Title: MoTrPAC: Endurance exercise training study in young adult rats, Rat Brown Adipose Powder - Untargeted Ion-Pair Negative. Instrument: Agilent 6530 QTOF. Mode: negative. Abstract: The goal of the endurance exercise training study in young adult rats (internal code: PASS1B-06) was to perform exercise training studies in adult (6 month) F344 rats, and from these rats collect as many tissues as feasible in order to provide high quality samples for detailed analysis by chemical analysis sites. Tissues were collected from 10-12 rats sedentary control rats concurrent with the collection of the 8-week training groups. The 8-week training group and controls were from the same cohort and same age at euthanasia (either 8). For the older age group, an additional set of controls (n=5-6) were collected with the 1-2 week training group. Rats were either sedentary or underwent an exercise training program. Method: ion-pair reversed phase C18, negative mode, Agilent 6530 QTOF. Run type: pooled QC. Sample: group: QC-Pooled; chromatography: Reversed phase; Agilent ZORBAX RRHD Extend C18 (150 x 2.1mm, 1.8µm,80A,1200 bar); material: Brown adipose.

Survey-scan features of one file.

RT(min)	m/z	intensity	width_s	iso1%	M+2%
14.14	1167.001	3.4e3	26	-	-
14.14	1177.000	3.2e3	17	-	-
14.14	1093.014	3.0e3	10	93	-
14.14	1181.021	2.8e3	8	-	-
14.14	1020.997	2.6e3	31	-	-
14.14	1024.994	2.6e3	30	-	-
14.14	1063.011	2.5e3	7	-	-
14.14	1023.010	2.3e3	10	-	-
14.14	1002.998	2.2e3	9	-	-
14.15	1109.011	3.9e3	9	-	-
14.15	1099.008	3.0e3	10	-	-
14.15	1055.006	2.8e3	10	-	-
14.15	1004.996	2.8e3	12	-	-
14.15	1028.997	2.8e3	14	-	-
14.15	1115.015	2.7e3	8	-	-
14.15	1035.005	2.4e3	10	-	-
14.15	939.003	2.2e3	8	-	-
14.17	1175.004	3.4e3	32	-	-
14.17	1161.001	3.3e3	29	-	-
14.17	1086.999	3.3e3	26	-	-
14.17	1142.023	2.4e3	11	-	-
14.17	1048.017	2.2e3	11	-	-
14.19	1116.995	3.9e3	28	-	-
14.19	1137.000	3.6e3	33	82	-
14.19	1120.994	3.5e3	23	-	-
14.19	1163.000	3.5e3	30	-	-
14.19	1183.000	3.4e3	26	-	-
14.19	1110.995	3.4e3	10	-	-
14.19	1195.002	3.4e3	33	-	-
14.19	1066.994	3.3e3	31	-	-
14.19	1150.997	3.3e3	30	-	-
14.19	1048.996	2.9e3	34	-	-
14.19	1042.992	2.8e3	30	-	-
14.19	1103.000	2.7e3	10	-	-
14.19	1050.995	2.6e3	27	-	-
14.19	996.994	2.6e3	16	-	-
14.20	1016.249	4.2e3	8	52	-
14.20	1184.999	4.0e3	32	-	-
14.20	1197.002	3.4e3	36	-	-
14.20	1152.998	3.4e3	25	-	-
14.20	1114.995	3.3e3	22	-	-
14.20	1170.999	3.3e3	30	-	-
14.20	1108.994	3.2e3	20	-	-
14.20	1181.002	3.1e3	20	-	-
14.20	1022.002	2.8e3	34	-	-
14.20	1006.993	2.8e3	28	-	-
14.20	1034.996	2.6e3	23	-	-
14.20	1076.996	2.5e3	40	-	-
14.20	984.974	2.4e3	15	-	-
14.22	564.267	1.1e4	4	35	-
14.22	1081.669	1.0e4	23	-	-
14.22	553.275	5.9e3	4	38	-
14.22	484.255	5.3e3	29	-	-
14.22	283.123	4.9e3	5	-	-
14.22	694.924	4.4e3	4	-	-
14.22	1126.998	3.5e3	33	-	-
14.22	1142.999	3.4e3	30	82	102
14.22	1124.996	3.4e3	32	-	-
14.22	1193.001	3.4e3	35	-	-
14.22	1104.995	3.0e3	22	-	-
14.22	1064.992	2.9e3	31	-	-
14.22	1052.994	2.7e3	33	-	-
14.22	586.250	2.7e3	5	-	-
14.22	1018.991	2.6e3	22	-	-
14.22	1014.991	2.6e3	33	-	-
14.22	1016.990	2.5e3	10	-	-
14.22	996.982	2.5e3	10	-	-
14.22	1026.005	2.4e3	8	-	-
14.22	1022.983	2.2e3	5	-	-
14.24	1166.642	8.4e3	23	-	-
14.24	1191.001	3.4e3	33	-	-
14.24	1097.000	3.4e3	29	-	-
14.24	1148.998	3.4e3	28	-	-
14.24	1078.993	3.4e3	20	-	-
14.24	1082.995	3.3e3	30	-	-
14.24	1074.993	2.8e3	25	-	-
14.24	1030.987	2.4e3	15	-	-
14.24	1000.992	2.3e3	36	-	-
14.25	231.933	6.9e3	25	-	-
14.25	1154.999	3.6e3	21	-	-
14.25	1088.991	3.4e3	23	94	-
14.25	1158.008	3.3e3	35	-	-
14.25	1080.991	3.2e3	18	-	-
14.25	1036.007	2.9e3	36	-	-
14.25	1054.994	2.8e3	27	-	-
14.25	1060.985	2.8e3	11	-	-
14.25	1012.986	2.5e3	32	-	-
14.25	1010.985	2.5e3	7	-	-
14.25	415.333	2.3e3	10	-	-
14.25	896.960	2.3e3	28	-	-
14.25	263.153	2.2e3	5	-	-
14.27	494.254	6.8e3	4	-	-
14.27	1037.985	6.0e3	36	-	-
14.27	1146.996	3.5e3	34	-	-
14.27	1178.999	3.5e3	29	88	-
14.27	1162.011	3.5e3	19	-	-
14.27	1164.998	3.3e3	28	-	-
14.27	1106.999	3.2e3	29	-	-
14.27	1067.998	2.9e3	5	-	-
14.27	1098.997	2.9e3	22	-	-
